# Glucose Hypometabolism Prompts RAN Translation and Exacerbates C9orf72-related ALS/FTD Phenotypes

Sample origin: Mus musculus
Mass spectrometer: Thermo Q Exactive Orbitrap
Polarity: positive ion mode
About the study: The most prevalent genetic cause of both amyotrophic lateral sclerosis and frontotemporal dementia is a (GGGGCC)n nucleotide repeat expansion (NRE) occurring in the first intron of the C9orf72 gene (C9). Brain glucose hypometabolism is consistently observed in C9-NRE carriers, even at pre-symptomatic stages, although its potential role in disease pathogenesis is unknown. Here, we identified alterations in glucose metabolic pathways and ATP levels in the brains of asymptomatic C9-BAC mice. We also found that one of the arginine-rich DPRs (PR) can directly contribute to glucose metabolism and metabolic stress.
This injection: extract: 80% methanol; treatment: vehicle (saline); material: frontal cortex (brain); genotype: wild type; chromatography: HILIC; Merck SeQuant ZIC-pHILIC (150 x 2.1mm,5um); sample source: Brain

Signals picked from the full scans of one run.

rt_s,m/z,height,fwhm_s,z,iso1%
442,246.157,2.2e4,13,-,-
443,199.038,8.4e4,128,-,-
443,257.096,3.5e4,21,-,-
443,76.039,2.5e4,86,-,-
443,224.185,2.2e4,27,-,-
444,128.953,1.9e5,28,-,-
444,135.091,1.0e5,33,-,-
444,322.909,5.2e4,28,-,-
444,144.927,4.9e4,26,-,-
446,277.136,2.9e5,17,-,-
446,258.108,2.6e5,17,1,9
446,164.107,1.7e5,22,-,-
446,316.222,5.0e4,12,-,-
446,262.981,4.5e4,17,-,-
446,137.107,4.4e4,73,-,-
446,141.071,4.3e4,10,-,-
446,376.156,3.4e4,14,-,-
446,141.070,2.8e4,10,-,-
446,173.078,2.1e4,37,-,-
446,198.127,2.1e4,14,-,-
447,136.087,7.3e4,14,-,-
447,206.027,3.8e4,31,-,-
447,247.003,2.6e4,28,-,-
448,365.127,8.3e4,16,-,-
448,142.063,4.8e4,10,-,-
448,315.091,4.7e4,19,-,-
448,215.075,2.4e4,9,-,-
450,90.091,2.7e5,16,-,-
450,194.102,1.6e5,18,-,-
450,126.066,1.2e5,21,-,-
450,199.118,4.4e4,12,-,-
450,146.018,4.4e4,43,-,-
450,130.061,3.0e4,21,-,-
450,385.254,2.9e4,22,-,-
450,348.077,2.5e4,9,-,-
450,113.047,2.5e4,9,-,-
450,170.060,2.2e4,12,-,-
450,278.139,2.2e4,12,-,-
450,348.065,2.1e4,6,-,-
451,176.091,6.0e4,16,-,-
451,222.097,5.0e4,21,-,-
451,127.050,4.4e4,26,-,-
451,245.089,4.4e4,13,-,-
451,130.065,2.2e4,24,-,-
452,158.081,1.7e5,13,-,-
452,150.051,6.5e4,16,-,-
452,204.133,5.0e4,13,-,-
452,150.066,3.2e4,14,-,-
452,208.063,2.9e4,9,-,-
452,115.123,2.5e4,37,-,-
452,186.148,2.3e4,60,-,-
452,398.138,2.3e4,10,-,-
453,302.145,3.2e5,12,1,13
453,367.142,2.7e5,14,1,16
453,146.060,9.6e4,14,-,-
453,159.091,6.4e4,16,-,-
453,144.080,5.9e4,18,-,-
453,150.063,5.5e4,13,-,-
453,282.048,5.3e4,12,-,-
453,118.065,4.1e4,21,-,-
453,246.079,3.4e4,13,-,-
453,357.151,3.3e4,14,-,-
453,83.063,2.9e4,28,-,-
453,140.070,2.6e4,62,-,-
453,132.080,2.4e4,12,-,-
455,188.128,1.4e5,14,-,-
455,270.147,1.0e5,28,-,-
455,249.060,8.7e4,14,-,-
455,191.084,4.2e4,12,-,-
455,276.143,3.6e4,28,-,-
455,153.077,3.0e4,32,-,-
455,340.144,2.6e4,10,-,-
455,236.149,2.3e4,9,-,-
455,179.994,2.2e4,27,-,-
456,294.154,1.8e5,44,1,18
456,194.022,1.5e5,12,-,-
456,455.179,3.9e4,12,-,-
456,289.052,3.2e4,10,-,-
456,276.024,3.2e4,10,-,-
456,232.048,2.7e4,9,-,-
456,268.164,2.6e4,12,-,-
456,311.034,2.6e4,13,-,-
456,100.039,2.5e4,71,-,-
456,234.014,2.1e4,8,-,-
456,115.063,2.1e4,56,-,-
456,217.153,2.1e4,21,-,-
457,104.053,2.6e5,13,-,-
457,151.057,1.0e5,10,-,-
457,117.065,2.9e4,37,-,-
457,235.080,2.1e4,21,-,-
459,150.112,8.9e4,15,-,-
459,175.107,4.1e4,14,-,-
459,163.125,2.8e4,32,-,-
459,308.086,2.6e4,8,-,-
459,239.102,2.5e4,12,-,-
460,283.139,1.4e5,14,-,-
460,224.112,7.7e4,14,-,-
460,186.076,3.4e4,43,-,-
460,174.038,2.3e4,6,-,-
460,92.070,2.2e4,32,-,-
461,242.052,2.8e4,30,-,-
461,129.138,2.2e4,13,-,-
462,168.065,1.2e5,26,-,-
462,111.091,3.4e4,52,-,-
462,158.165,3.1e4,51,-,-
462,134.071,2.1e4,27,-,-
464,183.061,5.1e4,85,-,-
464,448.188,4.5e4,13,-,-
464,207.158,4.0e4,40,-,-
464,145.985,3.8e4,14,-,-
464,197.092,2.3e4,13,-,-
464,212.149,2.2e4,25,-,-
464,98.071,2.1e4,40,-,-
465,160.096,2.4e5,13,-,-
465,148.042,1.1e5,19,-,-
465,231.133,1.0e5,17,-,-
465,196.096,9.2e4,11,-,-
465,216.079,6.5e4,45,-,-
465,309.137,5.6e4,22,-,-
465,153.102,5.0e4,40,-,-
465,227.060,4.0e4,21,-,-
465,136.021,4.0e4,35,-,-
465,212.114,4.0e4,6,-,-
465,142.041,3.8e4,23,-,-
465,195.112,3.7e4,31,-,-
465,219.079,3.4e4,12,-,-
465,318.162,3.4e4,6,-,-
465,278.193,2.8e4,12,-,-
465,161.070,2.5e4,49,-,-
465,354.284,2.4e4,24,-,-
466,227.076,3.2e5,12,1,9
466,154.133,2.3e5,10,1,11
466,224.077,2.1e5,16,-,-
466,167.053,2.1e5,15,-,-
466,148.060,1.6e5,15,-,-
466,150.077,1.2e5,17,-,-
466,371.150,1.1e5,20,-,-
466,329.621,1.0e5,9,-,-
466,172.116,1.0e5,74,-,-
466,129.102,9.7e4,15,-,-
466,288.202,9.0e4,10,-,-
466,205.090,6.7e4,12,-,-
466,385.074,6.7e4,16,-,-
466,206.991,6.2e4,100,-,-
466,208.990,4.2e4,71,-,-
466,160.133,4.0e4,29,-,-
466,145.097,3.9e4,34,-,-
466,210.112,3.4e4,31,-,-
466,257.149,3.1e4,31,-,-
466,161.117,3.1e4,25,-,-
466,333.049,2.8e4,17,-,-
466,318.137,2.5e4,10,-,-
466,218.033,2.5e4,29,-,-
466,134.081,2.4e4,9,-,-
466,611.182,2.3e4,29,-,-
466,106.050,2.2e4,21,-,-
467,438.173,1.4e5,12,1,18
467,211.112,1.3e5,19,-,-
467,204.086,7.7e4,48,-,-
467,189.035,5.9e4,17,-,-
467,261.180,5.6e4,25,-,-
467,264.153,4.0e4,10,-,-
467,126.102,3.1e4,67,-,-
467,344.159,2.7e4,9,-,-
467,515.164,2.7e4,7,-,-
467,170.081,2.3e4,48,-,-
469,409.200,3.8e5,10,1,9
469,102.066,2.1e5,15,-,-
469,303.071,2.0e5,16,-,-
469,90.066,1.9e5,12,-,-
469,349.168,1.5e5,15,-,-
469,146.069,1.2e5,11,-,-
469,73.039,1.1e5,9,-,-
469,326.125,1.0e5,9,-,-
469,416.191,8.0e4,12,-,-
469,244.056,7.8e4,14,-,-
469,507.168,7.0e4,9,-,-
469,134.069,5.6e4,11,-,-
469,181.097,5.2e4,33,-,-
469,407.183,4.6e4,12,-,-
469,513.185,4.5e4,11,-,-
469,283.116,4.2e4,16,-,-
469,143.118,3.5e4,37,-,-
469,491.190,3.4e4,10,-,-
469,165.102,3.3e4,50,-,-
469,162.098,3.2e4,15,-,-
469,369.097,3.0e4,16,-,-
469,635.278,2.9e4,7,-,-
469,375.209,2.9e4,12,-,-
469,158.012,2.6e4,47,-,-
469,309.088,2.5e4,14,-,-
469,124.024,2.3e4,31,-,-
470,287.094,9.1e4,17,-,-
470,193.118,7.4e4,15,-,-
470,105.074,7.4e4,27,-,-
470,157.072,4.8e4,12,-,-
470,330.059,3.4e4,14,-,-
470,362.084,3.3e4,11,-,-
470,261.144,2.9e4,13,-,-
470,216.088,2.7e4,11,-,-
470,273.070,2.7e4,18,-,-
471,334.182,5.9e4,9,-,-
471,219.097,3.3e4,13,-,-
471,193.143,2.7e4,23,-,-
471,234.169,2.6e4,51,-,-
472,144.102,1.0e5,15,-,-
472,284.159,6.3e4,25,-,-
472,266.149,3.8e4,13,-,-
472,249.067,3.7e4,16,-,-
472,601.332,3.1e4,28,-,-
472,188.077,3.1e4,15,-,-
472,75.100,3.1e4,40,-,-
472,106.065,3.0e4,26,-,-
472,165.137,2.8e4,57,-,-
472,216.160,2.6e4,51,-,-
472,163.139,2.4e4,19,-,-
472,211.126,2.2e4,6,-,-
474,112.087,3.3e5,69,1,6
474,217.104,2.7e5,13,-,-
474,213.123,2.5e5,42,1,15
474,155.081,1.9e5,15,-,-
474,190.107,1.1e5,47,-,-
474,235.114,1.1e5,12,-,-
474,372.198,5.6e4,12,-,-
474,157.133,4.5e4,59,-,-
474,128.081,4.4e4,64,-,-
474,284.124,4.1e4,17,-,-
474,276.125,3.8e4,10,-,-
474,252.143,3.7e4,36,-,-
474,191.164,2.1e4,55,-,-
474,142.050,2.1e4,11,-,-
475,257.096,2.8e5,13,1,8
475,166.107,2.1e5,13,1,8
475,269.123,8.7e4,11,-,-
475,148.133,7.6e4,27,-,-
475,113.107,7.6e4,44,-,-
475,216.122,5.7e4,13,-,-
475,251.138,5.2e4,11,-,-
476,635.195,4.8e4,10,-,-
476,209.128,4.4e4,23,-,-
476,169.097,4.2e4,70,-,-
476,235.912,4.0e4,15,-,-
476,400.243,3.7e4,42,-,-
476,120.102,2.7e4,17,-,-
476,140.081,2.6e4,18,-,-
476,172.108,2.6e4,12,-,-
476,163.140,2.6e4,15,-,-
476,236.037,2.6e4,11,-,-
477,244.079,1.4e5,44,-,-
477,103.086,1.2e5,76,-,-
477,147.076,7.3e4,25,-,-
477,339.132,7.2e4,9,-,-
477,305.162,6.0e4,11,-,-
477,170.117,3.1e4,15,-,-
479,106.086,3.7e4,20,-,-
479,138.066,2.5e4,44,-,-
479,218.936,2.1e4,5,-,-
480,146.980,2.5e5,63,-,-
480,134.117,2.0e5,17,-,-
480,117.102,8.8e4,29,-,-
480,135.002,8.1e4,13,-,-
480,334.963,4.5e4,11,-,-
480,233.914,3.8e4,20,-,-
480,163.125,2.5e4,30,-,-
481,215.138,1.8e5,13,-,-
481,152.070,1.6e5,15,-,-
481,228.097,9.4e4,11,-,-
481,192.122,6.8e4,13,-,-
481,194.084,4.5e4,49,-,-
481,245.149,3.2e4,20,-,-
481,213.131,2.3e4,21,-,-
481,119.081,2.1e4,33,-,-
482,228.195,3.3e4,40,-,-
482,205.082,2.8e4,20,-,-
482,405.198,2.7e4,21,-,-
482,252.015,2.3e4,11,-,-
483,132.076,3.2e5,39,-,-
483,217.118,1.6e5,13,1,13
483,239.138,4.2e4,32,-,-
485,74.060,1.1e5,180,-,-
485,180.101,6.5e4,31,-,-
485,371.239,5.3e4,16,-,-
485,141.102,5.3e4,23,-,-
485,354.284,2.6e4,7,-,-
485,106.971,2.1e4,30,-,-
486,287.116,1.9e5,11,1,11
486,166.072,1.7e5,22,-,-
486,146.165,1.5e5,63,-,-
486,276.065,5.1e4,15,-,-
486,275.159,3.7e4,10,-,-
486,279.062,3.4e4,6,-,-
486,203.125,3.4e4,21,-,-
486,172.097,3.1e4,31,-,-
486,184.108,2.4e4,19,-,-
486,329.004,2.1e4,17,-,-
487,116.065,3.5e5,7,-,-
487,443.182,9.7e4,12,-,-
487,220.070,9.3e4,8,-,-
487,270.144,8.6e4,22,-,-
487,249.071,8.0e4,13,-,-
487,162.050,6.2e4,11,-,-
487,207.078,3.9e4,45,-,-
487,242.052,3.7e4,35,-,-
487,267.133,2.5e4,10,-,-
487,199.107,2.3e4,57,-,-
488,271.053,1.4e5,13,-,-
488,137.071,1.3e5,28,-,-
488,240.108,7.0e4,17,-,-
488,188.054,6.1e4,13,-,-
488,118.090,5.9e4,11,-,-
488,110.060,4.5e4,59,-,-
488,149.059,3.1e4,24,-,-
488,199.085,2.1e4,11,-,-
489,327.157,2.4e5,11,1,17
489,163.053,1.5e5,21,-,-
489,302.206,1.3e5,11,-,-
489,219.018,1.2e5,10,-,-
489,299.135,9.1e4,12,-,-
489,399.161,8.6e4,10,-,-
489,96.044,6.8e4,110,-,-
489,421.200,6.2e4,13,-,-
489,364.134,6.0e4,11,-,-
489,221.016,5.9e4,10,-,-
489,131.081,5.5e4,48,-,-
489,139.086,5.5e4,60,-,-
489,114.055,4.9e4,79,-,-
489,287.027,4.8e4,12,-,-
489,153.053,4.7e4,16,-,-
489,299.095,4.6e4,12,-,-
489,156.102,4.3e4,24,-,-
489,125.090,3.8e4,26,-,-
489,119.060,3.4e4,22,-,-
489,369.088,2.7e4,11,-,-
489,251.185,2.6e4,32,-,-
489,200.027,2.1e4,11,-,-
491,300.114,2.6e5,10,-,-
491,328.062,1.4e5,17,-,-
491,113.071,1.4e5,27,-,-
491,231.133,1.3e5,10,-,-
491,245.160,1.0e5,11,-,-
491,205.117,9.7e4,12,-,-
491,161.107,8.8e4,31,-,-
491,184.096,7.8e4,19,-,-
491,285.095,5.7e4,13,-,-
491,121.087,4.8e4,10,-,-
491,168.076,4.0e4,17,-,-
491,194.048,3.6e4,13,-,-
491,560.226,3.6e4,8,-,-
491,283.144,3.5e4,10,-,-
491,153.040,3.2e4,12,-,-
491,182.080,2.1e4,6,-,-
492,322.054,3.6e5,13,1,12
492,217.154,1.7e5,11,-,-
492,342.151,1.3e5,10,-,-
492,582.209,9.1e4,10,-,-
492,278.133,7.9e4,10,-,-
492,123.091,6.1e4,79,-,-
492,567.189,4.4e4,8,-,-
492,335.189,3.7e4,9,-,-
492,359.126,3.5e4,12,-,-
492,74.778,3.1e4,11,-,-
492,575.246,3.0e4,7,-,-
492,176.164,2.6e4,16,-,-
492,192.101,2.2e4,15,-,-
493,94.065,2.7e5,19,-,-
493,158.092,1.6e5,11,-,-
493,329.128,1.3e5,12,-,-
493,182.084,1.1e5,17,-,-
493,255.064,8.5e4,12,-,-
493,164.091,7.6e4,17,-,-
493,334.160,7.3e4,7,-,-
493,510.205,6.5e4,10,-,-
493,589.170,6.5e4,10,-,-
493,239.086,6.4e4,13,-,-
493,185.021,5.3e4,38,-,-
493,242.149,5.1e4,13,-,-
493,289.136,4.3e4,12,-,-
493,116.057,4.0e4,8,-,-
493,116.082,4.0e4,12,-,-
493,133.076,3.8e4,22,-,-
493,184.045,3.3e4,33,-,-
493,213.159,2.9e4,26,-,-
493,226.047,2.8e4,65,-,-
493,392.286,2.5e4,16,-,-
493,321.100,2.3e4,6,-,-
494,347.106,1.7e5,13,-,-
494,204.994,1.1e5,127,-,-
494,375.104,5.3e4,13,-,-
494,173.092,5.1e4,66,-,-
494,288.202,4.3e4,12,-,-
494,242.082,3.8e4,10,-,-
494,134.060,3.6e4,16,-,-
494,277.046,2.8e4,13,-,-
494,104.127,2.6e4,12,-,-
494,182.092,2.5e4,15,-,-
496,147.117,2.3e5,18,-,-
496,109.076,4.9e4,45,-,-
496,184.060,3.9e4,10,-,-
496,263.060,3.3e4,10,-,-
496,710.135,3.1e4,5,-,-
